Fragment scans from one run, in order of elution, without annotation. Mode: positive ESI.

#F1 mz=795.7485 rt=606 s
mz: 522.459,550.490,496.443,521.455,578.522,524.474,549.486,495.440,523.470,577.517,552.503
intensity: 100,90,59,51,46,37,37,35,18,15,8

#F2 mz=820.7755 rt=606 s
mz: 521.453,549.485,547.470,575.501,523.470,577.516,795.723,603.533,522.458,550.490,496.442,578.520,803.708,524.473,495.439
intensity: 100,84,79,76,41,18,17,15,12,11,6,6,6,5,4

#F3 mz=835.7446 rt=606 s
mz: 521.455,549.486,575.502,547.471,820.735,835.749,523.470,577.516,603.533,59.063
intensity: 100,90,89,86,86,48,41,20,18,8

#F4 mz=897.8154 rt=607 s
mz: 880.743,600.504,602.520,599.502,598.490,601.518,597.486,875.707,890.811,576.505,862.733,624.505,894.888,575.501,261.220
intensity: 100,93,60,55,54,33,28,18,11,10,10,7,6,6,4

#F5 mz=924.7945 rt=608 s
mz: 924.794,901.723,911.778,907.761
intensity: 100,69,22,5

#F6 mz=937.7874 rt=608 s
mz: 924.794,937.794,901.724,911.778,59.063,907.762,627.526,626.521
intensity: 100,53,46,16,8,7,5,5

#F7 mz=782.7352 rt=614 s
mz: 509.457,523.471,537.483,184.072,481.419,495.435,551.496,565.527,495.466
intensity: 100,97,67,66,33,27,11,6,6

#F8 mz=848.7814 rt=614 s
mz: 575.495,549.483,808.736,551.494,574.490,577.510,550.490,576.505,603.524,548.474,831.731,602.521,535.471,509.455,563.502,573.485,537.485,552.505,553.507,523.471,547.470,782.721
intensity: 100,88,85,75,68,67,66,46,37,36,30,27,24,22,21,18,15,14,14,11,10,10

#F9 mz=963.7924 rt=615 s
mz: 922.779,601.517,930.844,625.517,905.751,623.502,930.755,575.499,649.517,603.531,59.063,577.513
intensity: 100,52,47,20,19,19,16,14,9,8,5,4

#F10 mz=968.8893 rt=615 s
mz: 88.113,922.781,963.809,930.843,601.516,575.501,905.753,625.513,963.725,623.500,930.756,599.500,878.722
intensity: 100,56,32,29,23,10,9,9,7,7,7,6,4

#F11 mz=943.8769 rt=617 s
mz: 88.114,89.116,913.794,940.821
intensity: 100,11,10,4

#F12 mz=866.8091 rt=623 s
mz: 863.774,866.807,860.762,564.502,563.497
intensity: 100,22,14,6,6

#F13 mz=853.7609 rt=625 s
mz: 575.501,551.501,549.486,577.516,603.532
intensity: 100,50,43,29,12

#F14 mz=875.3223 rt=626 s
mz: 601.514,575.498,577.513,602.518,576.502,578.517,858.758,603.531,604.534,857.755,263.236,872.974
intensity: 100,97,94,79,71,63,24,13,11,10,6,4

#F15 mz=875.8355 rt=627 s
mz: 602.517,576.501,578.516,601.513,575.497,577.512,858.756,604.531,603.534,872.981,263.236,840.746
intensity: 100,91,77,74,70,64,38,20,11,7,7,7

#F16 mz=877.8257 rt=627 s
mz: 578.517,577.511,602.520,576.504,603.526,604.528,579.523,580.526,575.501,601.516,860.765
intensity: 100,74,66,64,50,46,38,28,26,24,12

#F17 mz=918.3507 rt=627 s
mz: 613.888,918.346,614.896,612.883,877.791,615.892,615.509
intensity: 100,99,34,33,8,6,6

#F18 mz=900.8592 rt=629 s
mz: 601.513,603.528,883.769,599.499,627.530,577.515,575.500,605.542,865.760,879.733,897.911,339.288,263.236,603.117,265.252,602.542
intensity: 100,95,73,44,35,28,13,12,12,10,8,8,8,8,5,4

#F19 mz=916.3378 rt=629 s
mz: 916.334,611.877,612.883,601.514,603.529,613.890,599.500,610.870,627.531,577.515,883.768
intensity: 100,43,39,26,20,13,5,3,3,2,2

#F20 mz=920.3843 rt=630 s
mz: 916.335,611.877,615.896,612.883,614.893,613.889,610.867
intensity: 100,92,87,87,75,55,8

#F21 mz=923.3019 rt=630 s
mz: 923.304,920.354,615.895,614.893,613.887,916.334,612.880,611.876,920.281
intensity: 100,85,57,47,21,17,8,7,5

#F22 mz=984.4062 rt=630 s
mz: 923.302,920.351,102.128,984.399,615.895,614.892,923.756,613.892,916.336
intensity: 100,26,15,14,13,11,7,5,4

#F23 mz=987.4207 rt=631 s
mz: 987.419,923.302,984.887,88.113,984.401,920.354,615.895,614.893,905.759,923.755,916.328
intensity: 100,50,40,16,16,14,5,4,4,3,2

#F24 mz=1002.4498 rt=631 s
mz: 987.420,1002.440,923.302,984.888,102.128,984.393,920.350,905.752
intensity: 100,57,27,21,14,10,8,5

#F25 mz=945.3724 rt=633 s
mz: 912.310,905.752,945.368,88.113,608.857,609.864,912.797,607.851,610.871,611.877,612.882,591.535
intensity: 100,86,47,34,27,23,21,20,16,11,8,5

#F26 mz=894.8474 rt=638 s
mz: 891.812,888.798,591.530,894.844,589.516,592.533,601.515,603.534,604.535,870.862,88.113,615.535,577.516
intensity: 100,73,24,23,22,15,15,13,9,6,5,5,4

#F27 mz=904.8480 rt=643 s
mz: 605.540,604.536,603.530,607.555,602.519,606.550,902.811,887.793,601.515,631.556
intensity: 100,78,56,17,14,13,10,9,9,7

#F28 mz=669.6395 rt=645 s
mz: 371.357,370.354,372.361,369.350
intensity: 100,82,42,41

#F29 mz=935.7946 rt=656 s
mz: 932.852,935.797,930.837,633.574,603.529,631.562,632.566,635.591,605.538
intensity: 100,41,26,26,18,12,7,6,6

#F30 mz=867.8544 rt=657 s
mz: 580.534,579.530
intensity: 100,97

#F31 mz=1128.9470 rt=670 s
mz: 415.357,1128.953,431.351,432.359,1111.925,445.366,369.351,416.365
intensity: 100,53,34,9,8,7,6,5

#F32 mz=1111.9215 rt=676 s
mz: 431.349,1111.921,415.355,492.402,369.350,391.282,432.356,475.293
intensity: 100,75,47,36,14,13,5,4

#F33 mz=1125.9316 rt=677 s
mz: 1125.938,1111.919,431.350,369.350,429.369,1107.925,415.355,445.367,757.593,492.404,739.583,1089.914,1093.909,721.573
intensity: 100,19,12,10,9,7,6,5,4,3,3,2,1,1

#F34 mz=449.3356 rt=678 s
mz: 59.062,397.381,147.114,161.133,135.118,397.192,175.143,189.165,149.132
intensity: 100,49,16,10,9,5,5,4,4

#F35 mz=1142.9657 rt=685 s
mz: 429.372,445.367,1142.965,1125.939,369.351,1107.927
intensity: 100,57,30,15,14,5

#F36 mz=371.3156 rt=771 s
mz: 59.062,147.065,354.252,354.305,268.264,129.053,88.112,354.337,311.127,59.076,102.129,62.982
intensity: 100,55,40,40,39,30,27,20,19,18,11,4

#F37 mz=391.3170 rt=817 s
mz: 149.023,167.034,279.159
intensity: 100,12,5

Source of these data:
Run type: pooled QC
Title: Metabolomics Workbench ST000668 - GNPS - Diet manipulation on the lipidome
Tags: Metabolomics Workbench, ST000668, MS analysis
